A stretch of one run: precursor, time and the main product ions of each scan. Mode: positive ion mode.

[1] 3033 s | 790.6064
strong (>30%): 184.063 692.544 628.729
medium (5-30%): 610.805 605.670 649.736 262.272 604.677 606.375 584.464 526.426 529.277 554.496
weak (<5%): 522.386 629.374 206.996 208.139

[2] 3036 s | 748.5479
strong (>30%): 563.600
medium (5-30%): 183.985
weak (<5%): 607.431 281.207 185.107

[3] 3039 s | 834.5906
strong (>30%): 184.020
medium (5-30%): 185.044 805.547 186.043
weak (<5%): 523.702 743.082 505.313

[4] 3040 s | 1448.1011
strong (>30%): 716.620 732.602 690.618 758.672
medium (5-30%): 730.649 715.639 746.675 704.620 915.779 742.689 714.679 717.619 740.849 759.666 1389.226
weak (<5%): 706.673 734.636 1095.723 889.815 772.645 757.675 733.538

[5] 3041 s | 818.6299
strong (>30%): 184.038 756.675 612.678
medium (5-30%): 759.568 697.522 522.559 562.463 567.656 781.658 780.631 747.806 519.307 238.932 801.773 798.612 734.460 758.619 638.747 760.556 538.358 720.861
weak (<5%): 633.818 476.580 577.200

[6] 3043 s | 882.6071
strong (>30%): 822.657 307.949 504.348 283.242 823.568 795.673 752.379
medium (5-30%): 628.375 759.846 575.428 634.888 565.821 505.371 601.532 567.209 293.225 184.131 726.998 476.414 697.579 539.273 248.138 544.461 459.392 359.432
weak (<5%): 594.904 336.387

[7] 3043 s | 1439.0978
strong (>30%): 732.561 706.573 733.596 916.638 707.656
medium (5-30%): 915.659 705.656 917.763 734.592 747.711 746.545 721.646 720.593 890.615 1380.201
weak (<5%): 889.689

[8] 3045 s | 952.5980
strong (>30%): 610.715
medium (5-30%): 262.271 628.714 790.709 612.732 791.469 639.391 934.657 293.007 463.070
weak (<5%): 799.289 295.823 366.651 598.744 716.529

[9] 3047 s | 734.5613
strong (>30%): 184.021
medium (5-30%): 185.010 186.031
weak (<5%): 482.462

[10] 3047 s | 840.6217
strong (>30%): 184.073
medium (5-30%): 476.312 504.344 266.064 655.555 780.530 558.301 575.501
weak (<5%): 603.106 629.611 448.101 192.771 334.015 479.660 506.850 372.125 129.073 473.872 132.088 380.776 532.812 115.097

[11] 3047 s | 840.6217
strong (>30%): 780.535 504.420 822.773 476.443
medium (5-30%): 558.276 823.503 266.021 794.481 742.571 657.804 575.500 781.577 586.669 817.162 783.550 487.178 555.379 668.345 699.601 526.300
weak (<5%): 206.816 755.993

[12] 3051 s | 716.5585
strong (>30%): 184.099
medium (5-30%): 657.452
weak (<5%): 673.178 492.401

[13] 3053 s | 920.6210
strong (>30%): 903.563 664.604
medium (5-30%): 293.233 520.403 860.565 878.412 437.384 790.765 550.382 427.218 901.656 902.414

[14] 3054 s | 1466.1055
strong (>30%): 733.582 732.612
medium (5-30%): 734.580 759.619 747.599 706.584 746.658 758.651 707.542 916.644 760.604 915.636
weak (<5%): 1405.989 942.652 773.673 748.598

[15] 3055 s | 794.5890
strong (>30%): 611.492
medium (5-30%): 751.742 184.984 183.983 614.539 612.378 558.533 712.553 538.223 777.136 265.223 735.279 721.502 662.667 635.528 329.141 776.346
weak (<5%): 737.081 238.116

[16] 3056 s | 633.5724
strong (>30%): 348.317 292.328 267.294 347.300 559.604 291.329
medium (5-30%): 275.270 349.321 293.286 558.663 274.245 163.172 264.248 146.182 192.214 557.603 342.308 530.459 136.018 489.654 330.283 439.491 352.194 159.924 177.173 279.282 118.082 277.212

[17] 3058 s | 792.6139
strong (>30%): 184.055
medium (5-30%): 657.619 733.482 612.862 557.392
weak (<5%): 275.177 352.422 710.710 293.245 639.789

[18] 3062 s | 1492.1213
strong (>30%): 759.622 733.595 758.612 732.602
medium (5-30%): 760.632 734.613 747.647 773.676 746.635 772.643 1432.065 942.652 916.677
weak (<5%): 915.682 941.715 1433.133 774.683

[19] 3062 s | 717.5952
strong (>30%): 184.028 675.536 352.936 298.205
medium (5-30%): 379.208 390.236 662.447 377.273 166.108 393.199 186.159

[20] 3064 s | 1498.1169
strong (>30%): 766.645 732.622
medium (5-30%): 740.740 758.639 780.642 746.663 716.721 1439.184 915.663
weak (<5%): 765.727 782.614 772.723 733.633 949.702

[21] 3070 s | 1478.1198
strong (>30%): 758.595 720.596
medium (5-30%): 759.630 718.725 734.660 772.650 719.691 942.780 760.570 941.715 717.596 943.795 732.744 746.623
weak (<5%): 1419.280 903.764 744.643

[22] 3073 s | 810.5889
strong (>30%): 184.051 185.087 186.130
medium (5-30%): 709.771 713.059 689.615 442.440 207.040 807.479 188.887 283.288 482.302 603.722 545.433 670.732 611.607 604.494 528.551 645.818 208.004 771.261 389.288 347.210
weak (<5%): 390.189

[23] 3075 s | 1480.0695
strong (>30%): 721.589 759.631 722.591 720.578 760.697 758.570
medium (5-30%): 1421.240 734.550 747.757 773.481 733.353 761.684 735.646 774.660 736.683 748.792 943.708 723.704 904.715 1422.147 1102.120 766.735 942.793 746.604
weak (<5%): 767.581 1420.339

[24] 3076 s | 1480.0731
strong (>30%): 759.661 720.637 758.620 721.620
medium (5-30%): 760.718 722.593 773.704 772.666 734.690 735.720 747.730 1420.238 942.729 746.657 941.880 732.686
weak (<5%): 549.592 774.731 943.861 904.877 733.788 736.770 761.748 903.750 1421.139 844.730

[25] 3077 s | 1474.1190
strong (>30%): 716.627 758.644
medium (5-30%): 742.657 772.740 759.728 730.704 941.803 715.680 732.700 714.610 1415.149 760.710
weak (<5%): 899.633 767.684

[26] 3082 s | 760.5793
strong (>30%): 184.073
medium (5-30%): 185.077 186.078
weak (<5%): 125.000

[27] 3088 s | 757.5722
strong (>30%): 184.054
medium (5-30%): 478.502 166.068 184.947 496.320 738.871
weak (<5%): 490.077 572.588

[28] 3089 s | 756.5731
strong (>30%): 632.680 727.304 631.455 227.206 675.602
medium (5-30%): 723.285

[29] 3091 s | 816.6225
strong (>30%): 631.649 184.040
medium (5-30%): 718.649 757.631 630.520 756.521
weak (<5%): 798.651 512.441 604.490 632.450 610.711

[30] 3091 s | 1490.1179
strong (>30%): 758.581 732.550
medium (5-30%): 746.587 772.609 941.660
weak (<5%): 1431.139 759.554 915.712

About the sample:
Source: Homo sapiens
Acquired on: LTQ Orbitrap Velos
Preparation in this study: MPLEx chloroform/methanol extraction of cell monolayers; lipid (organic) phase analysed by LC-MS/MS on an LTQ Orbitrap Velos, positive mode, C18 (HSST3) column.
Sample: material: cultured lung cells, lipid extract; method: lipidomics LC-MS/MS, positive mode, C18 column, LTQ Orbitrap Velos; strain: Calu-3; extract: MPLEx chloroform/methanol, organic phase (lipids); treatment: mock infection; time: 36 h
Data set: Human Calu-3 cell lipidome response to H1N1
